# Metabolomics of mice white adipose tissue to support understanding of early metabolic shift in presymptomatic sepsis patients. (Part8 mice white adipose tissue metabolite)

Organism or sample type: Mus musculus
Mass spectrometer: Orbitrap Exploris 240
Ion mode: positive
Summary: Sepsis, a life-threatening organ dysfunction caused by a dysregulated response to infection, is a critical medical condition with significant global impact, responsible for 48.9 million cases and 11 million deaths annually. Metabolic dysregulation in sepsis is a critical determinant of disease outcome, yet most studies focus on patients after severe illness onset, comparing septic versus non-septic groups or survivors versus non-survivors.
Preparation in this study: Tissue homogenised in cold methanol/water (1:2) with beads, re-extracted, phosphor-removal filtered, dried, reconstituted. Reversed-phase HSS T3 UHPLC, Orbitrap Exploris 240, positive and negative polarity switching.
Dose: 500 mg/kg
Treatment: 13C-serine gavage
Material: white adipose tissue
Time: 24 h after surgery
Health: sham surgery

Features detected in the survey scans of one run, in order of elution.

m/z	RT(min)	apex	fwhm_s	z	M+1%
187.096	13.35	6.6e4	9	-	-
207.174	13.35	5.7e4	6	-	-
336.326	13.35	5.6e4	14	-	-
397.272	13.35	5.6e4	4	-	-
127.112	13.36	6.2e4	17	-	-
278.246	13.36	5.8e4	7	-	-
155.047	13.36	5.8e4	9	-	-
347.126	13.37	6.9e4	12	-	-
361.222	13.37	6.6e4	9	-	-
203.107	13.37	5.7e4	7	-	-
87.077	13.38	2.1e5	21	-	-
187.133	13.38	6.9e4	59	-	-
215.164	13.38	5.9e4	18	-	-
529.332	13.38	5.5e4	7	-	-
133.959	13.38	5.3e4	9	-	-
402.358	13.38	5.1e4	8	-	-
684.203	13.40	7.2e4	26	-	-
89.964	13.40	7.2e4	59	-	-
415.211	13.40	6.7e4	17	-	-
70.073	13.40	6.6e4	20	-	-
522.597	13.40	6.4e4	7	-	-
573.358	13.40	6.3e4	9	-	-
716.438	13.40	5.5e4	4	-	-
316.850	13.40	5.0e4	5	-	-
87.077	13.41	2.2e5	23	-	-
467.301	13.41	7.7e4	5	-	-
163.075	13.41	6.6e4	34	-	-
579.361	13.41	6.6e4	7	-	-
237.221	13.41	6.4e4	9	-	-
804.489	13.41	5.9e4	8	-	-
343.296	13.41	5.6e4	5	-	-
609.881	13.42	6.8e4	15	-	-
591.496	13.42	5.7e4	4	-	-
440.268	13.42	5.5e4	5	-	-
496.421	13.43	2.9e5	10	1	31
452.395	13.43	2.1e5	11	-	-
612.468	13.43	1.0e5	12	-	-
431.777	13.43	7.3e4	16	-	-
320.920	13.43	5.7e4	4	-	-
508.457	13.43	5.4e4	7	-	-
